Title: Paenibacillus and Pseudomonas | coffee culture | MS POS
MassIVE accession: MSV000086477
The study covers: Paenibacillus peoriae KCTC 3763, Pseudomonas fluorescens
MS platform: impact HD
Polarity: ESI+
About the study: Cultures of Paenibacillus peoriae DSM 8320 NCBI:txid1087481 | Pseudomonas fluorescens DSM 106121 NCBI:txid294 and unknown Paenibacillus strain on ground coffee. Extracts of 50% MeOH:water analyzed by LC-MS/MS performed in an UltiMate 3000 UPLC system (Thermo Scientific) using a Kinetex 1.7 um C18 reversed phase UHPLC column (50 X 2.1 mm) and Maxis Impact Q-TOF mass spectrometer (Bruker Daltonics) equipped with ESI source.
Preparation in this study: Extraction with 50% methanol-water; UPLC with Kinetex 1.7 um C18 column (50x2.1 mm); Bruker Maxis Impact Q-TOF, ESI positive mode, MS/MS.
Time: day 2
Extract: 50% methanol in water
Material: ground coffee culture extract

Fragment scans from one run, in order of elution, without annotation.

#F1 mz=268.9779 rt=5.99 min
186.966=0.065 179.088=0.054 120.943=0.054 104.948=1.000

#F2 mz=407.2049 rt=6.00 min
327.200=0.064 326.200=0.264 325.197=1.000 195.062=0.052 184.859=0.089 177.023=0.035 162.962=0.044 160.985=0.173 104.947=0.112

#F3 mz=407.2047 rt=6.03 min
405.251=0.051 326.201=0.192 325.195=1.000 195.061=0.167 184.857=0.078 160.984=0.186 104.948=0.268

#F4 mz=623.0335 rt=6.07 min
623.029=1.000 558.019=0.249 541.005=0.117 540.002=0.790 477.985=0.273 475.987=0.145 455.980=0.113 415.961=0.145 393.962=0.169 368.175=0.186
350.160=0.299 322.163=0.135 304.151=0.128 218.055=0.158

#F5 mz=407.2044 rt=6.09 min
405.321=0.058 326.198=0.235 325.195=1.000 323.142=0.052 218.141=0.052 195.059=0.119 186.965=0.050 184.859=0.110 162.962=0.141 162.015=0.054
160.986=0.105 134.963=0.056 104.948=0.110 80.897=0.073

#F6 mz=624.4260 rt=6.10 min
622.029=1.000 558.014=0.040 540.004=0.121 477.980=0.038

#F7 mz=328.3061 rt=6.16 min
328.305=0.160 310.295=0.030 284.246=0.172 283.245=1.000 184.859=0.184 162.963=0.046 104.947=0.053 90.043=0.105 72.029=0.127

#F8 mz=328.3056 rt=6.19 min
328.308=0.157 285.250=0.036 284.248=0.130 283.244=1.000 184.858=0.118 104.947=0.033 90.044=0.067 72.028=0.082

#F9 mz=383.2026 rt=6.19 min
381.143=0.053 302.199=0.194 301.195=1.000 299.103=0.067 195.058=0.338 184.858=0.231 182.861=0.048 138.029=0.050 134.965=0.103 123.002=0.046
104.948=0.154

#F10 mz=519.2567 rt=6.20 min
519.256=1.000 517.341=0.089 516.321=0.156 457.307=0.042 456.297=0.029 344.171=0.035 266.118=0.032 248.107=0.061 220.110=0.034 202.092=0.041
195.059=0.049 184.859=0.113 160.984=0.041 104.947=0.029

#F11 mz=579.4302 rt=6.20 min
577.419=0.039 577.358=0.043 519.255=0.032 302.197=0.159 301.193=1.000 195.059=0.088 193.067=0.033 184.857=0.146

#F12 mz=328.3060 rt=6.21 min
328.305=0.107 284.248=0.200 283.244=1.000 186.859=0.034 184.859=0.094 90.044=0.089 72.029=0.087
